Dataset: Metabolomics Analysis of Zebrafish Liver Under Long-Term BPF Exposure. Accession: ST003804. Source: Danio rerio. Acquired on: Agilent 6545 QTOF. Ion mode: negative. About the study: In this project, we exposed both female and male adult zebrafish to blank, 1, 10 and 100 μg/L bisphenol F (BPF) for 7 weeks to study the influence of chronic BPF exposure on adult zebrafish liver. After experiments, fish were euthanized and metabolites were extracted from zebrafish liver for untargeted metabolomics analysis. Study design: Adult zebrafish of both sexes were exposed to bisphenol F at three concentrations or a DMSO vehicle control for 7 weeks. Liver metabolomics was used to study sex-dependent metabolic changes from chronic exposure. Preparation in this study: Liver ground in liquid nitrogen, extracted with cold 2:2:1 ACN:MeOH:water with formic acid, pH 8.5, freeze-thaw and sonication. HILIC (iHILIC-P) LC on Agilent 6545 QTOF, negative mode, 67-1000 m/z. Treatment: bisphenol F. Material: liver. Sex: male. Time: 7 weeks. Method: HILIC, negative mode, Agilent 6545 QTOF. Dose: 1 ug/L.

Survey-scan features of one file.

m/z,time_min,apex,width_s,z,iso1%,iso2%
175.0,5.47,7.3e2,64,-,-,-
173.0,5.52,9.0e3,62,1,11,-
154.9,5.52,1.7e3,62,-,-,-
102.1,5.52,2.9e2,9,-,-,-
105.9,5.54,3.6e2,18,-,-,-
143.0,5.59,7.1e2,18,-,-,-
403.0,5.62,6.0e2,8,-,-,-
377.0,5.62,4.5e2,8,-,-,-
87.0,5.62,3.7e2,13,-,-,-
203.1,5.64,2.7e4,8,1,6,-
99.0,5.64,5.1e2,7,-,-,-
215.1,5.64,4.8e2,32,-,-,-
171.0,5.64,3.7e2,6,-,-,-
383.1,5.67,4.3e2,5,-,-,-
143.1,5.69,4.6e2,40,-,-,-
165.0,5.70,6.0e2,38,-,-,-
121.0,5.70,4.0e2,58,-,-,-
245.0,5.79,7.8e2,10,-,-,-
311.2,5.80,3.2e2,18,-,-,-
292.9,5.82,5.2e2,57,-,-,-
173.0,5.82,3.5e2,21,-,-,-
195.1,5.87,1.2e3,10,-,-,-
105.9,5.87,3.4e2,24,-,-,-
217.0,5.87,3.3e2,13,-,-,-
87.0,5.89,3.1e2,13,-,-,-
220.0,5.90,6.9e2,17,-,-,-
201.0,5.90,2.8e2,8,-,-,-
179.1,5.92,3.2e3,11,-,-,-
89.0,5.92,3.1e3,24,-,-,-
113.0,5.92,1.0e3,25,-,-,-
215.0,5.92,9.7e2,25,-,-,-
71.0,5.92,7.6e2,24,-,-,-
359.1,5.92,6.3e2,7,-,-,-
349.2,5.92,3.5e2,5,-,-,-
169.1,5.92,3.0e2,8,-,-,-
233.9,5.92,2.3e2,7,-,-,-
161.0,5.94,1.1e3,22,-,-,-
101.0,5.94,6.9e2,24,-,-,-
101.1,5.94,2.7e2,8,-,-,-
361.0,5.95,4.1e2,23,-,-,-
283.3,5.97,5.1e2,22,-,-,-
104.0,5.99,3.4e3,239,-,-,-
118.1,6.00,2.7e3,7,-,-,-
292.0,6.00,9.6e2,6,-,-,-
165.0,6.00,9.0e2,12,-,-,-
310.1,6.00,4.4e2,4,-,-,-
304.1,6.04,8.4e2,6,-,-,-
88.0,6.05,2.2e3,8,-,-,-
130.1,6.05,1.9e3,7,-,-,-
173.0,6.07,3.0e2,8,-,-,-
401.9,6.10,3.1e2,11,-,-,-
124.0,6.15,7.6e4,7,1,2,4
249.0,6.15,5.9e3,10,1,5,9
80.0,6.15,2.1e3,14,-,-,-
499.1,6.15,6.1e2,10,-,-,-
749.1,6.15,4.0e2,6,-,-,-
157.1,6.15,3.1e2,13,-,-,-
624.1,6.17,3.8e2,7,-,-,-
298.0,6.25,5.4e3,19,1,15,14
376.0,6.28,8.8e2,11,-,-,-
195.1,6.28,8.6e2,20,-,-,-
271.0,6.28,8.5e2,8,-,-,-
143.1,6.28,3.7e2,18,-,-,-
208.9,6.35,4.3e2,47,-,-,-
173.0,6.37,8.7e3,32,1,10,-
165.0,6.37,3.8e2,54,-,-,-
310.9,6.38,5.2e2,27,-,-,-
154.1,6.40,8.6e2,21,-,-,-
272.9,6.40,3.1e2,13,-,-,-
145.1,6.45,6.0e3,9,1,6,-
319.0,6.45,1.3e3,7,-,-,-
103.0,6.45,3.5e2,10,-,-,-
157.1,6.47,3.7e2,23,-,-,-
131.0,6.53,8.5e2,4,-,-,-
154.9,6.57,1.6e3,31,-,-,-
232.9,6.63,1.5e3,29,-,-,-
104.0,6.67,1.5e3,8,-,-,-
191.0,6.67,4.2e2,19,-,-,-
81.0,6.67,3.2e2,27,-,-,-
278.0,6.68,4.1e2,5,-,-,-
87.0,6.68,3.6e2,18,-,-,-
346.1,6.72,2.4e3,7,1,14,-
173.0,6.73,3.6e2,58,-,-,-
85.0,6.77,2.8e2,13,-,-,-
306.1,6.78,2.7e3,9,1,14,-
293.2,6.78,4.2e2,41,-,-,-
341.1,6.80,3.5e2,7,-,-,-
560.9,6.80,3.0e2,12,-,-,-
488.2,6.83,8.2e2,6,-,-,-
128.0,6.83,6.6e2,7,-,-,-
121.0,6.83,2.6e2,9,-,-,-
146.0,6.85,2.5e4,8,1,5,-
320.0,6.85,1.7e3,8,1,18,-
102.1,6.85,1.2e3,8,-,-,-
662.1,6.85,9.5e2,9,-,-,-
174.1,6.93,5.6e2,13,-,-,-
232.9,6.96,1.1e3,33,-,-,-
157.1,6.98,3.2e2,26,-,-,-
132.0,7.01,2.1e3,10,-,-,-
272.9,7.01,3.1e2,28,-,-,-
